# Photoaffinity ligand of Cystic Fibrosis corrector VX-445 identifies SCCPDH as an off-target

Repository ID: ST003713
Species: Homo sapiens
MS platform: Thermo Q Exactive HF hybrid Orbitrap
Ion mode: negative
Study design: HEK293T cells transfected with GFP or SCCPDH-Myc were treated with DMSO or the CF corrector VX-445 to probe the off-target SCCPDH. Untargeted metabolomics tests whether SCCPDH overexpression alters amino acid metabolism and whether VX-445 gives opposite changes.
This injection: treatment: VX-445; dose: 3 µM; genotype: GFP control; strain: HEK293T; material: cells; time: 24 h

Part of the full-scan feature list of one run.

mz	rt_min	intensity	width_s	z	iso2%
671.945	8.60	5.4e4	8	-	-
706.815	8.60	4.4e4	7	-	-
512.823	8.60	2.8e4	5	-	-
684.832	8.60	2.7e4	4	-	-
302.052	8.60	2.3e4	10	-	-
825.355	8.60	2.2e4	4	-	-
889.882	8.60	2.1e4	8	-	-
158.925	8.60	2.2e5	4	-	-
261.073	8.60	1.4e5	8	1	-
444.820	8.60	4.3e4	12	-	-
229.012	8.61	3.5e4	1	-	-
196.894	8.62	1.7e5	1	-	-
510.859	8.62	1.3e5	10	-	-
804.793	8.63	2.7e4	7	-	-
259.022	8.63	6.1e4	6	-	-
356.999	8.63	3.4e4	8	-	-
387.846	8.63	2.2e4	11	-	-
314.906	8.64	1.8e5	15	-	-
229.012	8.64	9.8e4	2	-	-
112.985	8.64	1.9e5	3	-	-
196.895	8.65	1.4e5	2	-	-
174.955	8.66	9.1e4	8	-	-
445.017	8.67	4.8e4	6	1	-
728.797	8.67	2.7e4	11	-	-
392.168	8.68	2.1e4	4	-	-
347.040	8.69	1.2e5	6	-	-
630.819	8.70	5.0e4	13	-	-
532.841	8.70	5.9e4	16	-	-
216.928	8.71	1.3e5	36	-	-
434.864	8.72	4.5e4	19	-	-
313.044	8.72	3.7e4	6	-	-
198.917	8.74	3.5e4	29	-	-
275.089	8.75	5.0e4	5	1	-
106.040	8.76	6.0e4	2	-	-
109.040	8.76	3.7e4	119	-	-
211.001	8.77	3.1e4	8	-	-
326.989	8.79	7.6e4	6	1	-
219.062	8.80	4.7e4	5	-	-
231.931	8.82	1.1e5	97	1	-
136.862	8.85	2.5e4	22	-	-
164.956	8.86	6.1e4	85	-	-
246.073	8.88	5.8e4	6	-	-
426.013	8.91	3.7e4	5	-	-
321.130	8.92	9.0e4	5	-	-
187.941	8.92	3.0e4	90	-	-
112.985	8.93	2.2e5	21	-	-
419.108	8.94	3.4e4	5	1	-
253.050	8.94	2.6e4	5	-	-
371.015	8.94	2.4e4	15	-	-
187.120	8.95	2.7e4	6	-	-
273.038	8.95	6.5e4	12	-	-
174.040	8.95	4.7e4	12	-	-
191.067	8.97	2.2e4	5	-	-
398.026	9.01	8.0e4	7	-	-
301.052	9.02	3.1e4	7	-	-
112.985	9.05	2.2e5	8	1	-
405.092	9.05	1.9e5	5	1	3
274.021	9.11	2.8e4	9	-	-
252.039	9.12	5.8e4	8	-	-
93.046	9.12	3.3e4	8	-	-
467.035	9.13	3.5e4	7	-	-
241.092	9.13	2.4e4	6	-	-
391.040	9.13	3.3e4	7	-	-
489.017	9.13	3.2e4	7	-	-
210.028	9.13	2.7e4	8	-	-
131.082	9.15	1.9e5	6	1	-
271.082	9.15	2.9e4	6	-	-
293.063	9.15	2.3e4	6	-	-
247.057	9.17	1.5e5	6	-	-
229.046	9.18	4.9e4	6	-	-
174.956	9.18	1.4e5	30	-	-
280.104	9.18	3.0e4	6	-	-
378.081	9.18	2.2e4	4	-	-
450.173	9.19	5.7e4	5	1	-
231.027	9.20	5.0e4	6	-	-
420.022	9.26	5.0e4	8	1	-
241.012	9.27	9.4e4	5	1	-
338.989	9.27	2.5e4	5	-	-
278.993	9.27	2.6e4	6	-	-
460.028	9.27	8.8e4	6	1	-
482.010	9.29	2.9e4	7	-	-
579.987	9.30	2.3e4	7	-	-
422.088	9.31	1.1e5	6	1	4
191.019	9.32	1.6e5	27	-	-
336.888	9.34	4.3e4	35	-	-
84.009	9.34	2.5e4	52	-	-
112.985	9.34	2.1e5	10	1	-
216.928	9.34	1.0e5	34	-	-
107.025	9.34	5.6e4	75	-	-
135.029	9.34	3.6e4	6	-	-
267.072	9.34	2.3e4	21	-	-
116.928	9.35	1.2e5	41	-	-
146.045	9.35	3.4e4	9	-	-
213.085	9.36	3.9e4	6	-	-
133.013	9.37	1.4e5	6	1	-
171.006	9.38	1.2e5	5	-	-
225.099	9.38	5.2e4	5	-	-
266.088	9.38	2.1e4	5	-	-
294.036	9.38	2.3e4	5	-	-
112.985	9.39	2.2e5	21	-	-
